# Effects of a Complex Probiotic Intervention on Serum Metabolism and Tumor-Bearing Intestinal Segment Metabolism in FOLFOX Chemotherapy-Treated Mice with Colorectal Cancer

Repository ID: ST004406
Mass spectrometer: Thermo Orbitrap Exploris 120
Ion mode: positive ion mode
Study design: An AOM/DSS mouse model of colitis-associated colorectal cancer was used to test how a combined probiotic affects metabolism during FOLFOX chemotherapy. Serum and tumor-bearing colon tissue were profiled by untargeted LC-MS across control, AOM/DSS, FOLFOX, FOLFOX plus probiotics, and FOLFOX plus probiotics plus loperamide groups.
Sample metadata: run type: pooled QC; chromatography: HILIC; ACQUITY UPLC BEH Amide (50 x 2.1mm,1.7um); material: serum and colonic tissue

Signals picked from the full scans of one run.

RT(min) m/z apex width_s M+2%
0.98 151.061 1.1e6 5 -
0.98 283.103 7.9e5 5 -
0.98 120.066 6.2e5 28 -
0.98 305.085 5.8e5 6 -
0.98 90.055 3.0e5 31 -
0.98 158.012 2.3e5 22 -
0.98 168.065 2.2e5 7 -
0.98 218.211 2.0e5 5 -
0.98 226.069 1.5e5 5 -
0.98 70.029 8.9e4 19 -
0.98 409.183 8.5e4 6 -
0.98 425.158 8.1e4 5 -
0.98 98.060 7.6e4 7 -
0.98 500.189 7.6e4 3 -
0.98 156.138 7.2e4 12 -
0.99 138.055 6.1e5 5 -
0.99 186.076 5.0e5 5 -
0.99 453.343 1.5e5 11 -
0.99 543.038 1.2e5 12 -
0.99 310.222 9.4e4 3 -
0.99 96.044 9.3e4 24 -
0.99 431.265 7.7e4 7 -
0.99 636.315 7.2e4 12 -
1.00 114.091 5.0e5 26 -
1.00 98.975 1.1e5 20 -
1.00 157.975 7.9e4 14 -
1.00 113.107 6.7e4 14 -
1.00 468.389 6.5e4 12 -
1.00 110.060 6.3e4 9 -
1.01 776.561 9.7e4 11 -
1.01 117.066 6.6e4 4 -
1.01 194.118 6.5e4 3 -
1.01 183.061 6.1e4 5 -
1.02 140.002 6.5e5 24 -
1.02 181.028 3.5e5 22 -
1.02 517.204 1.3e5 3 -
1.02 133.079 7.3e4 20 -
1.03 176.071 1.4e6 5 -
1.03 222.020 8.0e5 6 -
1.03 199.001 3.8e5 30 -
1.03 375.130 2.7e5 7 -
1.03 233.092 2.4e5 28 -
1.03 273.064 2.3e5 6 -
1.03 257.090 2.2e5 7 -
1.03 512.468 1.8e5 13 -
1.03 206.081 1.4e5 5 -
1.03 386.200 1.3e5 10 -
1.03 234.101 1.1e5 5 -
1.03 418.164 8.5e4 3 -
1.03 146.081 7.7e4 6 -
1.05 206.046 6.2e5 6 -
1.05 104.107 3.0e5 9 -
1.05 165.051 2.3e5 20 -
1.05 139.915 1.6e5 10 -
1.05 107.967 1.5e5 9 -
1.05 123.941 1.1e5 6 -
1.05 176.983 6.8e4 7 -
1.05 104.992 6.7e4 5 -
1.05 224.017 6.5e4 4 -
1.06 277.068 1.7e5 6 -
1.06 142.035 9.0e4 15 -
1.07 174.185 1.3e6 5 -
1.07 199.999 2.4e5 13 -
1.07 126.066 1.5e5 29 -
1.07 252.003 1.4e5 5 -
1.07 510.452 1.4e5 11 -
1.07 204.077 1.1e5 24 -
1.07 293.030 9.4e4 4 -
1.07 293.042 6.6e4 5 -
1.08 249.028 3.3e5 6 -
1.08 158.973 1.4e5 14 -
1.08 88.022 1.2e5 26 -
1.08 89.071 1.1e5 26 -
1.08 175.985 7.5e4 8 -
1.09 394.228 9.0e4 5 -
1.09 74.099 7.9e4 15 -
1.09 311.074 7.4e4 3 -
1.09 527.435 7.0e4 10 -
1.09 190.098 6.3e4 9 -
1.10 87.055 2.3e5 36 -
1.10 375.037 1.3e5 3 -
1.10 331.205 1.2e5 9 -
1.10 137.107 1.2e5 27 -
1.10 847.606 8.9e4 5 -
1.10 215.064 7.0e4 14 -
1.11 324.059 2.0e6 3 -
1.11 308.085 8.9e5 3 -
1.11 127.098 6.6e5 16 -
1.11 136.062 5.7e5 7 -
1.11 416.301 5.6e5 3 -
1.11 409.199 4.7e5 4 -
1.11 243.097 3.8e5 6 -
1.11 554.324 3.5e5 7 -
1.11 162.066 3.4e5 19 -
1.11 829.619 2.2e5 7 -
1.11 530.324 1.5e5 7 -
1.11 510.356 1.4e5 9 -
1.11 827.607 1.2e5 7 -
1.11 253.141 1.1e5 6 -
1.11 845.592 1.1e5 7 -
1.11 452.286 1.1e5 3 -
1.11 213.077 1.1e5 23 -
1.11 832.639 1.1e5 8 -
1.11 300.144 9.5e4 3 -
1.11 266.010 7.5e4 3 -
1.12 129.066 1.1e6 26 -
1.12 267.059 5.6e5 3 -
1.12 340.991 2.2e5 3 -
1.12 165.066 1.7e5 16 -
1.12 204.086 1.5e5 7 -
1.12 337.142 1.5e5 29 -
1.12 89.035 1.4e5 9 -
1.12 508.340 1.2e5 5 -
1.12 379.223 9.7e4 14 -
1.12 837.678 8.8e4 9 -
1.12 299.200 7.5e4 3 -
1.12 572.335 7.5e4 5 -
1.14 363.217 1.3e6 5 -
1.14 112.051 9.5e5 5 -
1.14 777.590 9.3e5 16 -
1.14 335.222 6.1e5 9 -
1.14 317.211 3.4e5 9 -
1.14 96.922 3.3e5 6 -
1.14 80.948 2.0e5 15 -
1.14 98.071 1.7e5 34 -
1.14 231.088 1.3e5 20 -
1.14 333.206 1.2e5 3 -
1.14 339.134 1.2e5 18 -
1.14 132.066 1.2e5 26 -
1.14 596.342 1.1e5 12 -
1.14 454.294 1.1e5 7 -
1.14 213.148 9.5e4 5 -
1.15 810.655 1.5e6 21 -
1.15 257.113 1.3e6 5 -
1.15 79.230 5.8e5 3 -
1.15 79.008 5.1e5 3 -
1.15 79.452 4.6e5 3 -
1.15 203.081 4.3e5 48 -
1.15 150.076 2.3e5 9 -
1.15 498.325 2.3e5 7 -
1.15 262.103 1.8e5 3 -
1.15 114.893 1.6e5 4 -
1.15 305.976 1.5e5 5 -
1.15 313.078 1.3e5 7 -
1.15 299.089 1.3e5 23 -
1.15 351.216 1.1e5 24 -
1.15 98.919 1.1e5 4 -
1.15 788.670 1.0e5 9 -
1.15 424.342 8.3e4 7 -
1.16 245.077 1.6e6 5 -
1.16 210.134 8.6e5 7 -
1.16 290.002 2.7e5 15 -
1.16 343.263 2.2e5 7 -
1.16 91.966 2.0e5 13 -
1.16 288.005 1.8e5 13 -
1.16 218.139 1.6e5 3 -
1.16 207.071 1.3e5 7 -
1.16 315.107 1.1e5 3 -
1.17 730.002 6.1e5 13 -
1.17 741.098 5.7e5 14 -
1.17 358.979 4.8e5 13 -
1.17 722.016 2.8e5 22 -
1.17 356.982 2.7e5 13 -
1.17 737.104 2.6e5 11 -
1.17 714.028 2.4e5 20 -
1.17 614.484 2.3e5 44 -
1.17 362.974 2.3e5 12 -
1.17 199.970 2.0e5 13 -
1.17 197.973 2.0e5 13 -
1.17 181.999 1.8e5 16 -
1.17 156.984 1.6e5 11 -
1.17 728.005 1.6e5 13 -
1.17 205.075 1.4e5 12 -
1.17 747.090 1.3e5 7 -
1.17 741.985 1.1e5 4 -
1.17 115.957 1.1e5 5 -
1.18 733.996 1.3e6 15 -
1.18 735.993 1.0e6 15 -
1.18 737.990 6.4e5 16 -
1.18 739.101 5.0e5 13 -
1.18 743.095 4.6e5 13 -
1.18 716.024 4.5e5 21 -
1.18 360.976 4.2e5 12 -
1.18 366.081 2.4e5 14 -
1.18 291.999 1.6e5 18 -
1.18 658.510 1.5e5 40 -
1.18 882.542 1.3e5 9 -
1.18 885.537 1.1e5 4 -
1.18 133.049 1.1e5 4 -
1.18 186.944 1.0e5 6 -
1.18 89.962 1.0e5 7 -
1.19 745.092 2.8e5 13 -
1.19 561.526 2.2e5 3 -
1.19 563.523 2.1e5 10 -
1.19 346.999 1.7e5 17 -
1.19 74.099 1.7e5 9 -
1.19 438.379 1.5e5 45 -
1.19 722.534 1.3e5 10 -
1.19 364.084 1.1e5 12 -
1.20 339.047 8.3e5 13 -
1.20 556.053 8.0e5 18 -
1.20 445.054 5.9e5 19 -
1.20 609.056 5.8e5 21 -
1.20 1111.590 4.0e5 19 -
1.20 983.075 3.9e5 18 -
1.20 654.072 1.9e5 15 -
1.20 711.134 1.9e5 15 -
1.20 496.421 1.8e5 44 -
1.20 723.531 1.4e5 7 -
1.20 758.222 1.3e5 55 -
1.20 394.048 1.2e5 4 -
1.21 283.050 3.5e6 23 -
1.21 499.056 2.2e6 23 76
1.21 874.073 1.9e6 19 -
1.21 875.071 1.8e6 18 41
1.21 550.062 1.2e6 19 -
1.21 230.046 5.5e5 21 -
1.21 718.021 5.1e5 21 -
1.21 1035.079 4.9e5 20 -
1.21 229.082 4.6e5 5 -
1.21 420.550 3.0e5 17 -
1.21 875.570 2.9e5 10 -
1.21 1110.591 2.7e5 10 -
1.21 715.146 2.5e5 17 -
1.21 526.431 2.3e5 52 -
1.21 551.561 2.0e5 11 -
1.21 97.028 2.0e5 7 -
1.21 725.528 2.0e5 7 -
1.21 540.447 1.8e5 58 -
1.21 78.564 1.7e5 20 -
1.21 628.499 1.7e5 37 -
1.21 1194.587 1.6e5 21 -
1.21 1113.087 1.6e5 19 106
1.21 601.070 1.6e5 11 -
1.21 416.556 1.4e5 5 -
1.21 722.053 1.2e5 25 -
1.22 247.092 2.8e6 6 -
1.22 1198.084 2.8e6 19 -
1.22 448.050 2.8e6 19 -
1.22 115.050 2.0e6 6 -
1.22 497.059 1.8e6 22 -
1.22 873.074 1.8e6 19 -
1.22 442.059 1.5e6 20 -
1.22 1188.099 1.4e6 19 -
1.22 658.066 1.1e6 21 -
1.22 731.999 1.1e6 15 -
1.22 660.063 1.0e6 22 -
1.22 823.067 1.0e6 17 -
1.22 389.056 8.2e5 22 -
1.22 79.674 8.1e5 6 -
1.22 78.786 7.6e5 19 -
1.22 980.080 6.5e5 21 -
1.22 495.062 6.0e5 19 -
1.22 603.065 5.1e5 18 -
1.22 1112.587 4.5e5 21 -
1.22 978.083 4.4e5 19 -
1.22 664.057 4.2e5 17 -
1.22 234.040 4.1e5 15 -
1.22 345.002 3.8e5 20 -
1.22 211.071 3.7e5 5 -
1.22 417.555 3.3e5 15 -
1.22 399.162 3.3e5 4 -
1.22 869.080 3.3e5 17 -
1.22 874.573 3.2e5 14 -
1.22 977.085 2.8e5 16 -
1.22 552.560 2.4e5 5 -
1.22 312.547 2.1e5 15 -
1.22 368.078 2.0e5 11 -
1.22 927.077 1.9e5 17 -
1.22 868.082 1.7e5 17 -
1.22 562.524 1.7e5 8 -
1.22 86.071 1.5e5 5 -
1.22 979.413 1.5e5 4 -
1.22 1069.750 1.5e5 4 -
1.22 982.574 1.3e5 21 -
1.22 996.413 1.1e5 5 -
1.22 512.415 1.1e5 27 -
1.23 1190.096 3.3e6 19 -
1.23 552.059 2.6e6 18 -
1.23 553.058 2.3e6 19 -
1.23 554.057 2.2e6 14 -
1.23 391.053 1.9e6 22 -
1.23 79.230 1.9e6 20 -
1.23 115.063 1.9e6 6 -
1.23 393.050 1.8e6 22 -
1.23 551.061 1.8e6 17 -
1.23 79.008 1.6e6 19 -
1.23 872.076 1.6e6 19 -
1.23 79.452 1.5e6 19 -
1.23 819.073 1.4e6 19 -
1.23 821.070 1.4e6 19 -
1.23 289.041 1.2e6 24 -
1.23 871.077 1.2e6 18 -
1.23 817.076 1.1e6 18 -
1.23 450.047 1.1e6 19 -
1.23 605.062 1.0e6 19 103
1.23 662.060 7.9e5 21 -
1.23 232.043 7.3e5 16 -
1.23 870.079 6.8e5 18 -
1.23 982.076 6.3e5 23 -
1.23 825.064 6.3e5 17 -
1.23 1113.587 6.1e5 19 76
1.23 447.051 5.9e5 13 -
1.23 343.005 4.9e5 21 -
1.23 1186.102 4.6e5 19 -
1.23 341.044 4.2e5 17 -
1.23 604.064 4.0e5 16 -
1.23 419.552 3.9e5 17 -
1.23 549.064 3.4e5 19 -
1.23 443.057 3.1e5 7 -
1.23 739.987 2.9e5 15 -
1.23 1117.581 2.8e5 19 -
1.23 183.034 2.7e5 14 -
1.23 713.567 2.6e5 13 -
1.23 714.981 2.4e5 19 -
1.23 291.038 2.4e5 17 -
1.23 269.074 2.3e5 5 -
1.23 141.067 2.3e5 9 -
1.23 341.008 2.3e5 19 -
1.23 872.575 2.3e5 18 -
1.23 714.997 2.2e5 12 -
1.23 105.090 2.1e5 11 -
1.23 449.048 2.0e5 14 -
1.23 997.083 1.8e5 5 -
1.23 346.038 1.8e5 15 -
1.23 981.410 1.8e5 19 -
1.23 558.050 1.6e5 15 -
1.23 313.545 1.5e5 21 -
1.23 71.037 1.4e5 11 -
1.23 870.577 1.4e5 7 -
1.23 556.441 1.2e5 5 -
1.25 181.037 2.5e6 14 -
1.25 344.041 1.4e6 15 -
1.25 114.061 1.2e6 5 -
1.25 114.073 5.8e5 5 -
1.25 815.078 5.3e5 12 -
1.25 1033.082 4.8e5 17 -
1.25 720.018 4.3e5 21 -
1.25 418.553 4.2e5 18 -
1.25 182.103 4.0e5 6 -
1.25 114.074 3.8e5 5 -
1.25 273.084 3.7e5 4 -
1.25 1031.085 3.2e5 10 -
1.25 79.896 3.1e5 21 -
1.25 88.064 2.8e5 11 -
1.25 311.548 2.7e5 16 -
1.25 553.559 2.6e5 11 -
1.25 714.566 2.6e5 10 -
1.25 159.028 2.5e5 7 -
1.25 194.070 2.2e5 11 -
1.25 114.056 2.1e5 5 -
1.25 711.568 2.0e5 14 -
1.25 114.078 1.9e5 5 -
1.25 196.067 1.9e5 12 -
1.25 152.022 1.9e5 5 -
1.25 183.996 1.9e5 15 -
1.25 1109.591 1.6e5 14 -
1.25 883.539 1.5e5 12 -
1.25 343.041 1.5e5 17 -
1.25 622.407 1.4e5 19 -
1.25 1038.075 1.4e5 5 -
1.25 976.084 1.3e5 17 -
1.25 178.040 1.2e5 17 -
1.26 721.054 2.1e6 20 -
1.26 114.071 1.3e6 7 -
1.26 114.070 1.0e6 7 -
1.26 268.104 5.6e5 5 -
1.26 337.050 4.4e5 16 -
1.26 136.048 4.3e5 6 -
1.26 984.074 3.4e5 5 -
1.26 709.041 3.1e5 4 -
1.26 873.574 3.0e5 19 -
1.26 536.165 1.8e5 22 -
1.26 1087.416 1.6e5 17 -
1.26 286.044 1.6e5 25 -
1.26 1090.077 1.5e5 7 -
1.26 506.324 1.4e5 17 -
1.26 980.577 1.3e5 13 -
1.27 138.043 1.2e6 7 -
1.27 181.053 8.9e5 6 -
1.27 454.389 5.3e5 14 -
1.27 452.045 2.7e5 19 -
1.27 879.066 2.4e5 9 -
1.27 871.578 1.9e5 21 -
1.27 666.054 1.7e5 17 -
1.27 472.342 1.7e5 9 -
1.27 953.578 1.4e5 7 -
1.27 310.550 1.2e5 11 -
1.28 371.167 2.1e5 4 -
1.28 820.071 1.9e5 20 -
1.28 472.555 1.8e5 17 -
1.28 177.039 1.6e5 5 -
1.28 716.556 1.5e5 17 -
1.28 780.552 1.5e5 3 -
1.28 170.970 1.3e5 18 -
1.28 818.075 1.3e5 6 -
1.28 180.037 1.2e5 13 -
1.28 836.611 1.2e5 5 -
1.28 161.059 1.0e5 12 -
1.28 132.233 9.8e4 12 -
